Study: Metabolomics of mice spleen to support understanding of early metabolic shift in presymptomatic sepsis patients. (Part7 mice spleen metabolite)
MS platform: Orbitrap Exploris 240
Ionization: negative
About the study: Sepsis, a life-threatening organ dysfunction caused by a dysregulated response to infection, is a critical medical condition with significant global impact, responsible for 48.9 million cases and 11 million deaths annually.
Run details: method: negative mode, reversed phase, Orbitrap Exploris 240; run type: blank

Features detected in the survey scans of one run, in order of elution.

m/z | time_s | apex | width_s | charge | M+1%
150.983 | 2 | 7.9e4 | 3 | - | -
357.861 | 2 | 5.6e4 | 4 | - | -
131.951 | 3 | 8.4e4 | 6 | - | -
209.922 | 3 | 3.1e4 | 3 | - | -
223.951 | 4 | 3.2e4 | 7 | - | -
416.847 | 4 | 2.5e4 | 10 | - | -
480.812 | 4 | 2.4e4 | 13 | - | -
335.862 | 4 | 9.0e4 | 10 | - | -
512.794 | 4 | 4.6e4 | 9 | - | -
646.686 | 4 | 3.3e4 | 3 | - | -
497.813 | 4 | 3.1e4 | 10 | - | -
420.790 | 4 | 3.1e4 | 10 | - | -
185.947 | 4 | 2.9e4 | 11 | - | -
165.933 | 4 | 2.5e4 | 7 | - | -
322.879 | 5 | 8.7e4 | 7 | - | -
556.719 | 5 | 5.1e4 | 8 | - | -
421.796 | 5 | 2.8e4 | 9 | - | -
193.952 | 5 | 2.5e4 | 5 | - | -
486.786 | 5 | 2.5e4 | 16 | - | -
447.757 | 5 | 2.4e4 | 3 | - | -
449.792 | 5 | 2.3e4 | 8 | - | -
280.869 | 6 | 4.4e4 | 10 | - | -
300.832 | 6 | 2.5e4 | 14 | - | -
119.932 | 6 | 2.4e4 | 28 | - | -
321.872 | 6 | 4.1e4 | 7 | - | -
495.791 | 6 | 3.3e4 | 10 | - | -
558.717 | 6 | 2.9e4 | 5 | - | -
349.836 | 6 | 2.6e4 | 5 | - | -
622.707 | 6 | 2.4e4 | 7 | - | -
483.793 | 6 | 2.3e4 | 10 | - | -
349.868 | 7 | 7.8e4 | 8 | - | -
298.835 | 7 | 7.1e4 | 9 | - | -
153.900 | 7 | 6.9e4 | 16 | - | -
262.858 | 7 | 6.6e4 | 11 | - | -
318.799 | 7 | 3.5e4 | 12 | - | -
404.846 | 7 | 2.6e4 | 13 | - | -
552.724 | 7 | 2.3e4 | 7 | - | -
149.887 | 8 | 3.1e4 | 11 | - | -
325.854 | 8 | 2.5e4 | 5 | - | -
199.887 | 8 | 3.5e4 | 10 | - | -
